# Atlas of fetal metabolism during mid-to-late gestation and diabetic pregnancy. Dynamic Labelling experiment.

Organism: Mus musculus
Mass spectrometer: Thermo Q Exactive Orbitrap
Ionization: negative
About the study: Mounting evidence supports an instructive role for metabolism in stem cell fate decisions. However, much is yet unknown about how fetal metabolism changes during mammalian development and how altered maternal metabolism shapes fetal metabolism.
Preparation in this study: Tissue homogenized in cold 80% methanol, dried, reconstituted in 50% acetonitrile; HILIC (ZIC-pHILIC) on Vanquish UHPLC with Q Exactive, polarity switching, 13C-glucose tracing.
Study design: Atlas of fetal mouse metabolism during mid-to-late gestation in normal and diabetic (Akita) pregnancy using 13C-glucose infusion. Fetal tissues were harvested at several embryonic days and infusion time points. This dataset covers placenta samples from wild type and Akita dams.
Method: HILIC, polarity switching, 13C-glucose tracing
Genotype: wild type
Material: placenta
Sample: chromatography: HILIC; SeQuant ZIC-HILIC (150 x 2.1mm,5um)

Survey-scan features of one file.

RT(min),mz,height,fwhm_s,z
2.70,458.824,1.9e4,47,-
2.70,295.889,1.8e4,41,-
2.70,261.043,1.5e4,31,-
2.70,369.968,1.3e4,41,-
2.76,248.894,2.7e4,58,-
2.76,288.886,1.8e4,51,-
2.76,92.926,1.7e4,34,-
2.76,136.990,1.6e4,55,-
2.76,189.970,1.6e4,27,-
2.76,354.857,1.5e4,47,-
2.76,417.178,1.4e4,38,-
2.76,189.925,1.4e4,34,-
2.76,83.961,1.2e4,31,-
2.76,109.940,1.1e4,57,-
2.76,83.012,9.9e3,17,-
2.76,227.164,8.0e3,34,-
2.81,246.897,8.9e4,51,-
2.81,286.889,5.3e4,54,-
2.81,151.050,4.7e4,27,-
2.81,208.027,2.6e4,33,-
2.81,163.017,1.4e4,24,-
2.81,94.924,1.3e4,24,-
2.81,329.976,1.2e4,47,-
2.81,118.950,1.2e4,44,-
2.81,208.933,9.0e3,20,-
2.87,113.034,5.7e4,27,-
2.87,179.033,5.0e4,20,-
2.87,107.049,4.2e4,27,-
2.87,154.997,3.2e4,17,-
2.87,224.011,2.3e4,44,-
2.87,136.006,2.0e4,24,-
2.87,182.922,1.8e4,44,-
2.87,134.893,1.3e4,37,-
2.87,277.183,1.2e4,58,-
2.87,96.983,1.2e4,57,-
2.87,246.991,1.1e4,27,-
2.87,103.042,1.0e4,37,-
2.87,74.960,9.9e3,27,-
2.87,227.055,9.1e3,40,-
2.93,180.032,5.5e4,61,-
2.93,119.049,3.9e4,40,-
2.93,232.996,3.2e4,51,-
2.93,81.044,1.6e4,61,-
2.93,272.989,1.4e4,44,-
2.93,214.034,1.3e4,17,-
2.93,121.064,1.2e4,20,-
2.93,195.032,9.7e3,17,-
2.93,109.028,8.7e3,20,-
2.98,160.060,1.8e5,57,1
2.98,129.018,7.7e4,23,-
2.98,211.014,6.1e4,58,-
2.98,143.045,5.5e4,54,-
2.98,111.055,4.2e4,58,-
2.98,215.066,2.4e4,68,-
2.98,166.047,1.6e4,23,-
2.98,138.066,1.2e4,58,-
3.04,130.049,2.1e5,61,-
3.04,227.066,1.1e5,20,-
3.04,263.043,8.8e4,20,-
3.04,88.039,7.7e4,61,-
3.04,265.040,3.1e4,20,-
3.04,184.060,2.1e4,27,-
3.04,110.034,2.0e4,64,-
3.04,284.087,1.5e4,16,-
3.04,243.079,1.4e4,34,-
3.04,95.024,1.3e4,61,-
3.04,172.141,1.0e4,34,-
3.04,96.991,9.4e3,51,-
3.09,117.018,1.3e5,30,-
3.09,189.002,6.8e4,27,-
3.09,133.049,3.5e4,30,-
3.09,180.040,2.2e4,47,-
3.09,126.903,2.1e4,81,-
3.09,135.028,1.8e4,16,-
3.09,77.968,1.7e4,68,-
3.09,167.016,1.6e4,13,-
3.09,122.023,1.5e4,54,-
3.09,220.106,1.2e4,23,-
3.09,97.039,1.2e4,61,-
3.09,171.076,1.1e4,51,-
3.09,281.113,9.4e3,16,-
3.14,110.974,1.6e5,17,-
3.14,237.087,2.1e4,40,-
3.14,161.007,2.0e4,17,-
3.14,82.040,1.7e4,64,-
3.14,188.055,1.6e4,71,-
3.20,222.990,6.1e4,13,-
3.20,238.086,4.1e4,30,-
3.20,203.031,3.5e4,20,-
3.20,249.048,2.6e4,27,-
3.20,159.028,2.3e4,27,-
3.20,227.991,1.6e4,20,-
3.26,178.016,1.7e5,30,-
3.26,196.027,1.7e5,33,-
3.26,190.070,1.3e5,61,1
3.26,163.038,8.7e4,43,-
3.26,187.998,7.8e4,34,-
3.26,149.045,6.6e4,30,-
3.26,151.011,6.5e4,14,-
3.26,231.043,4.1e4,40,-
3.26,203.102,3.9e4,75,-
3.26,222.029,3.2e4,53,-
3.26,164.953,2.9e4,104,-
3.26,255.087,2.8e4,50,-
3.31,201.056,9.3e4,37,-
3.31,89.029,8.8e4,34,-
3.31,135.043,8.1e4,30,-
3.31,351.131,6.3e4,17,-
3.31,185.055,5.9e4,43,-
3.31,288.070,4.9e4,27,-
3.31,89.016,4.7e4,40,-
3.31,138.017,4.7e4,30,-
3.31,302.065,3.3e4,17,-
3.31,415.990,3.3e4,24,-
3.31,294.178,2.8e4,14,-
3.31,399.926,2.6e4,14,-
3.31,172.060,2.1e4,24,-
3.38,189.047,2.0e5,34,-
3.38,89.032,1.8e5,30,-
3.38,193.060,1.6e5,30,-
3.38,224.021,7.9e4,20,-
3.38,89.035,7.0e4,30,-
3.38,213.063,4.8e4,30,-
3.38,276.084,4.2e4,27,-
3.38,168.080,3.3e4,80,-
3.38,272.017,3.1e4,50,-
3.38,167.052,2.7e4,63,-
3.38,364.105,2.6e4,23,-
3.38,250.144,2.1e4,184,-
3.38,248.079,1.6e4,67,-
3.43,90.017,1.1e5,34,-
3.43,310.876,5.8e4,134,-
3.43,207.086,4.4e4,30,-
3.43,123.055,4.4e4,227,-
3.43,266.088,4.3e4,27,-
3.43,481.962,3.2e4,44,-
3.43,359.123,2.7e4,50,-
3.43,587.926,2.0e4,27,-
3.48,129.015,6.2e4,30,-
3.48,223.038,4.4e4,30,-
3.48,350.868,4.4e4,108,-
3.48,327.083,4.4e4,40,-
3.48,230.113,4.0e4,37,-
3.48,235.081,3.6e4,50,-
3.48,288.984,3.3e4,27,-
3.48,130.039,3.1e4,130,-
3.48,361.002,2.8e4,43,-
3.48,201.036,2.8e4,16,-
3.48,185.110,2.8e4,244,-
3.48,258.077,2.6e4,24,-
3.54,89.031,9.6e4,30,-
3.54,270.974,9.2e4,30,-
3.54,92.038,5.3e4,30,-
3.54,192.064,5.1e4,30,-
3.54,328.044,4.1e4,57,-
3.54,89.090,3.4e4,23,-
3.54,118.029,1.9e4,30,-
3.60,199.036,1.7e5,54,-
3.60,115.019,1.6e5,30,-
3.60,71.012,1.5e5,37,-
3.60,89.028,1.4e5,34,-
3.60,89.035,7.8e4,16,-
3.60,244.904,6.8e4,87,-
3.60,192.996,6.5e4,34,-
3.60,188.050,4.5e4,27,-
3.60,114.023,4.4e4,30,-
3.60,251.077,3.9e4,53,-
3.60,121.050,3.4e4,184,-
3.60,202.071,2.8e4,26,-
3.60,248.053,2.3e4,97,-
3.65,73.028,1.4e5,37,-
3.65,317.124,9.5e4,37,-
3.65,416.840,4.5e4,104,-
3.65,89.000,4.2e4,34,-
3.65,350.107,3.8e4,37,-
3.65,198.953,3.7e4,50,-
3.65,297.152,3.1e4,201,-
3.65,145.013,2.5e4,30,-
3.65,312.171,2.5e4,231,-
3.65,293.898,1.7e4,20,-
3.65,336.326,1.6e4,65,-
3.71,217.051,1.2e5,16,-
3.71,177.032,5.1e4,23,-
3.71,107.049,2.9e4,33,-
3.71,199.014,2.6e4,16,-
3.71,381.201,2.6e4,117,-
3.71,326.186,2.5e4,205,-
3.71,220.935,2.3e4,111,-
3.76,360.070,6.6e4,27,-
3.76,202.028,6.3e4,37,-
3.76,151.038,3.8e4,103,-
3.76,106.979,2.7e4,16,-
3.76,213.975,2.1e4,17,-
3.76,279.947,1.5e4,13,-
3.76,235.038,1.3e4,13,-
3.82,173.983,7.6e4,20,-
3.82,164.056,5.5e4,27,-
3.82,308.124,5.1e4,40,-
3.82,219.076,3.9e4,47,-
3.82,174.075,1.3e4,16,-
3.87,159.076,1.3e5,13,-
3.87,306.057,1.1e5,13,-
3.87,213.011,3.4e4,13,-
3.87,185.092,2.4e4,50,-
3.87,209.089,2.0e4,100,-
3.87,201.112,1.9e4,40,-
3.87,415.181,1.9e4,20,-
3.87,224.011,1.7e4,23,-
3.87,72.008,1.7e4,52,-
3.87,215.102,1.3e4,23,-
3.87,302.058,9.7e3,13,-
3.93,173.008,8.6e4,17,-
3.93,265.043,7.7e4,27,-
3.93,245.038,4.1e4,17,-
3.93,296.099,4.1e4,40,-
3.93,110.034,3.7e4,62,-
3.93,190.008,3.6e4,40,-
3.93,305.035,3.2e4,20,-
3.93,180.925,3.0e4,23,-
3.93,231.022,1.8e4,20,-
3.93,371.007,1.2e4,16,-
3.93,239.064,1.1e4,17,-
3.93,123.018,8.4e3,13,-
3.98,156.101,2.1e5,34,1
3.98,162.959,1.8e5,20,-
3.98,218.102,5.7e4,34,-
3.98,110.023,3.0e4,151,-
3.98,286.889,2.4e4,23,-
3.98,246.056,2.1e4,20,-
3.98,128.028,1.8e4,27,-
3.98,248.894,1.4e4,17,-
3.98,265.118,1.1e4,13,-
3.98,175.011,1.0e4,13,-
4.04,279.038,1.6e5,16,-
4.04,189.086,8.8e4,20,-
4.04,195.043,7.0e4,20,-
4.04,281.035,5.3e4,16,-
4.04,322.113,5.0e4,34,-
4.04,196.071,3.2e4,30,-
4.04,218.019,2.8e4,17,-
4.04,176.055,2.6e4,30,-
4.04,372.103,2.5e4,13,-
4.04,200.055,2.4e4,24,-
4.04,220.091,2.2e4,30,-
4.04,281.053,2.1e4,13,-
4.04,100.002,1.2e4,46,-
4.04,199.071,1.2e4,16,-
4.04,149.059,8.8e3,20,-
4.04,108.020,7.6e3,20,-
4.09,245.077,1.3e5,27,1
4.09,140.985,7.8e4,17,-
4.09,262.976,3.3e4,17,-
4.09,136.027,2.8e4,20,-
4.09,302.968,2.6e4,14,-
4.09,174.039,1.9e4,27,-
4.09,135.065,1.8e4,27,-
4.09,316.175,1.8e4,33,-
4.09,231.097,1.7e4,34,-
4.09,411.125,1.3e4,27,-
4.09,146.985,1.0e4,33,-
4.15,204.912,9.9e4,86,-
4.15,198.112,6.3e4,30,-
4.15,144.029,6.0e4,27,-
4.15,197.004,5.6e4,20,-
4.15,126.018,5.4e4,27,-
4.15,130.079,4.9e4,35,-
4.15,253.049,4.2e4,27,-
4.15,390.114,3.4e4,17,-
4.15,91.038,2.7e4,20,-
4.15,283.163,2.5e4,17,-
4.15,130.078,2.3e4,39,-
4.15,236.997,2.3e4,17,-
4.15,152.034,2.3e4,153,-
4.15,447.207,2.2e4,37,-
4.15,413.166,2.1e4,17,-
4.15,210.043,1.9e4,23,-
4.15,209.053,1.7e4,20,-
4.15,172.986,1.6e4,17,-
4.15,153.029,1.5e4,47,-
4.21,404.129,1.5e5,17,1
4.21,150.016,1.3e5,43,-
4.21,168.026,9.8e4,27,-
4.21,343.110,8.5e4,14,-
4.21,313.137,7.8e4,17,-
4.21,104.034,4.7e4,30,-
4.21,406.145,4.1e4,14,-
4.21,142.990,3.7e4,14,-
4.21,82.028,3.5e4,87,-
4.21,329.095,3.3e4,17,-
4.21,255.980,3.2e4,47,-
4.21,208.019,3.1e4,23,-
4.21,182.011,2.8e4,17,-
4.21,295.973,2.8e4,40,-
4.21,137.023,2.7e4,23,-
4.21,92.024,2.5e4,81,-
4.21,334.025,2.2e4,14,-
4.21,139.050,2.1e4,83,-
4.21,318.080,1.9e4,14,-
4.21,455.082,1.7e4,43,-
4.21,286.999,1.6e4,17,-
4.21,273.991,1.5e4,17,-
4.21,244.043,1.4e4,17,-
4.21,94.976,1.3e4,40,-
4.21,352.147,1.3e4,20,-
4.21,136.941,9.8e3,30,-
4.21,235.180,9.5e3,33,-
4.26,144.044,1.8e5,20,-
4.26,187.071,1.7e5,33,1
4.26,207.076,1.2e5,17,-
4.26,354.139,5.3e4,13,-
4.26,225.054,4.5e4,26,-
4.26,176.001,4.2e4,20,-
4.26,219.097,4.2e4,30,-
4.26,84.044,3.8e4,30,-
4.26,229.058,3.3e4,17,-
4.26,166.045,3.0e4,74,-
4.26,253.118,2.6e4,17,-
4.26,176.070,2.2e4,30,-
4.26,215.053,2.0e4,33,-
4.26,129.031,1.8e4,17,-
4.26,142.049,1.6e4,49,-
4.26,130.069,1.6e4,14,-
4.26,70.028,1.4e4,23,-
4.26,128.040,1.4e4,17,-
4.26,186.076,1.2e4,27,-
4.26,109.940,9.9e3,46,-
4.32,74.023,1.5e5,50,-
4.32,130.082,1.2e5,16,-
4.32,366.102,5.9e4,36,-
4.32,130.092,4.9e4,31,-
4.32,204.969,4.4e4,20,-
4.32,174.015,3.9e4,20,-
4.32,246.980,3.7e4,20,-
4.32,170.078,3.3e4,23,-
4.32,437.072,2.5e4,52,-
4.32,130.101,2.5e4,32,-
4.32,113.059,2.4e4,136,-
4.32,386.180,2.2e4,54,-
4.32,418.182,2.0e4,55,-
4.32,250.056,2.0e4,39,-
4.32,310.972,2.0e4,13,-
4.32,208.096,1.5e4,58,-
4.32,283.067,1.4e4,13,-
4.37,221.065,1.5e5,32,1
4.37,161.044,1.2e5,26,-
4.37,113.023,1.0e5,26,-
4.37,203.066,8.2e4,32,-
4.37,205.008,7.5e4,19,-
4.37,131.083,7.1e4,35,-
4.37,158.081,6.9e4,38,-
4.37,137.034,4.6e4,111,-
4.37,270.100,4.4e4,31,-
4.37,226.082,4.3e4,26,-
4.37,324.165,4.0e4,28,-
4.37,288.991,3.6e4,16,-
4.37,141.015,2.8e4,31,-
4.37,186.112,2.4e4,138,-
4.37,123.005,2.3e4,25,-
4.37,196.063,1.9e4,49,-
4.37,229.047,1.8e4,13,-
4.37,155.106,1.7e4,120,-
4.37,328.154,1.5e4,43,-
4.37,182.987,1.5e4,52,-
4.37,133.064,1.2e4,58,-
4.37,242.175,1.1e4,40,-
4.37,125.898,1.1e4,36,-
4.37,278.248,9.8e3,40,-
4.43,337.043,1.7e5,39,1
4.43,185.020,1.6e5,29,-
4.43,142.995,1.1e5,35,-
4.43,224.089,9.9e4,31,-
4.43,286.090,6.9e4,38,-
4.43,183.026,6.4e4,34,-
4.43,103.013,6.4e4,16,-
4.43,143.033,6.2e4,54,-
4.43,182.056,3.2e4,28,-
4.43,230.057,3.1e4,12,-
4.43,180.099,3.0e4,31,-
4.43,159.028,3.0e4,35,-
4.43,404.165,2.4e4,38,-
4.43,255.109,2.3e4,35,-
4.43,130.094,2.1e4,39,-
4.43,220.886,1.4e4,26,-
4.43,227.016,1.3e4,16,-
4.43,200.172,1.3e4,46,-
4.48,294.992,1.0e5,22,-
4.48,393.083,7.4e4,16,-
4.48,293.996,2.9e4,13,-
4.48,249.054,1.8e4,38,-
4.48,256.092,1.7e4,32,-
4.48,97.028,1.6e4,48,-
4.48,185.005,1.5e4,16,-
4.53,289.054,1.8e5,28,1
4.53,342.121,1.4e5,15,1
4.53,157.024,1.2e5,25,-
4.53,188.035,7.5e4,25,-
4.53,134.026,2.7e4,12,-
4.53,492.169,2.7e4,18,-
4.53,359.123,2.6e4,29,-
4.53,253.037,2.5e4,25,-
